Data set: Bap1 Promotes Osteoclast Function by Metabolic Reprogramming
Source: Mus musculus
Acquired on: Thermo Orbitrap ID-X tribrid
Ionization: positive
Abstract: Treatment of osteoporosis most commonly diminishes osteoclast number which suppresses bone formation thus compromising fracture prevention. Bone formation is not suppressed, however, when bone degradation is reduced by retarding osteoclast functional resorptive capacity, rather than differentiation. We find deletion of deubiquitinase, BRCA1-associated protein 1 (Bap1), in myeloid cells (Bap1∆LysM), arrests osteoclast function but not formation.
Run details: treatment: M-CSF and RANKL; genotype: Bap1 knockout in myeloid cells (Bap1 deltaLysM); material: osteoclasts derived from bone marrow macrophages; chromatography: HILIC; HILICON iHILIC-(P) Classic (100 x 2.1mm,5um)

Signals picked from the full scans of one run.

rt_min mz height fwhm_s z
12.06 216.868 3.3e4 19 -
12.06 178.873 2.8e4 21 -
12.06 596.787 2.5e4 15 -
12.06 144.932 2.4e4 16 -
12.06 342.847 1.9e4 16 -
12.06 512.805 1.7e4 12 -
12.06 404.778 1.6e4 12 -
12.06 284.876 1.3e4 16 -
12.06 160.897 1.3e4 14 -
12.06 488.760 1.2e4 9 -
12.06 335.877 9.0e3 10 -
12.09 318.829 1.7e4 13 -
12.09 96.928 1.6e4 18 -
12.09 105.045 1.4e4 117 -
12.09 386.837 9.0e3 17 -
12.09 466.778 8.8e3 7 -
12.09 274.274 7.0e3 119 -
12.12 94.930 1.4e5 15 -
12.12 176.875 1.1e5 20 -
12.12 280.873 5.1e4 22 -
12.12 298.814 1.2e4 14 -
12.12 358.821 9.5e3 16 -
12.12 164.898 8.3e3 12 -
12.12 612.762 6.1e3 13 -
12.12 364.855 5.7e3 17 -
12.15 176.971 8.8e4 9 -
12.15 258.891 4.6e4 30 -
12.15 144.933 7.5e3 9 -
12.15 125.082 7.0e3 44 -
12.15 93.040 6.1e3 102 -
12.18 236.909 4.2e4 24 -
12.18 296.847 1.8e4 24 -
12.18 93.045 8.8e3 114 -
12.21 274.865 1.4e4 21 -
12.21 99.067 2.7e3 39 -
12.24 312.821 4.2e3 13 -
12.27 115.087 8.1e4 55 1
12.27 102.128 5.5e4 37 -
12.27 151.097 1.1e4 93 -
12.27 174.160 9.8e3 32 -
12.27 252.883 8.4e3 17 -
12.27 112.112 7.8e3 50 -
12.27 162.112 7.1e3 12 -
12.27 129.139 6.5e3 38 -
12.27 432.238 4.7e3 71 -
12.27 162.076 3.3e3 16 -
12.27 291.272 3.2e3 70 -
12.31 132.077 1.1e5 13 1
12.31 88.112 3.7e4 101 -
12.31 104.107 2.5e4 44 -
12.31 258.110 5.2e3 33 -
12.31 133.063 4.4e3 31 -
12.31 137.107 2.7e3 43 -
12.34 146.165 4.1e4 51 1
12.34 218.186 6.7e3 33 -
12.34 97.065 5.4e3 29 -
12.34 111.080 5.3e3 16 -
12.34 629.051 4.4e3 21 -
12.34 160.181 3.7e3 29 -
12.34 164.082 3.3e3 23 -
12.34 228.159 3.3e3 12 -
12.34 214.927 3.3e3 14 -
12.34 570.776 3.2e3 12 -
12.34 113.060 3.0e3 52 -
12.37 123.055 1.7e5 17 -
12.37 114.066 6.8e4 14 -
12.37 254.234 9.4e3 58 -
12.37 182.118 3.0e3 43 -
12.41 175.119 5.1e3 50 -
12.41 392.845 4.1e3 33 -
12.41 76.076 3.7e3 60 -
12.41 132.121 3.2e3 21 -
12.41 119.086 3.0e3 17 -
12.41 140.002 2.5e3 19 -
12.44 171.113 5.1e4 18 -
12.44 150.078 3.9e3 118 -
12.44 172.133 3.2e3 29 -
12.44 227.128 2.9e3 37 -
12.44 199.987 2.8e3 14 -
12.44 163.087 2.7e3 35 -
12.47 247.167 8.5e3 42 -
12.47 456.837 7.8e3 66 -
12.47 584.783 4.0e3 16 -
12.47 168.102 3.4e3 75 -
12.47 494.793 2.9e3 8 -
12.47 271.227 2.8e3 16 -
12.50 111.080 5.3e3 19 -
12.50 500.801 4.4e3 17 -
12.50 135.092 3.0e3 31 -
12.53 286.881 3.1e4 42 -
12.53 478.819 1.0e4 23 -
12.53 165.114 6.3e3 77 -
12.53 122.099 5.0e3 8 -
12.53 562.802 3.6e3 44 -
12.53 554.802 3.3e3 16 -
12.53 147.055 3.1e3 23 -
12.53 181.097 3.0e3 56 -
12.57 144.981 1.5e4 40 -
12.57 682.773 3.4e3 48 -
12.57 161.082 3.3e3 75 -
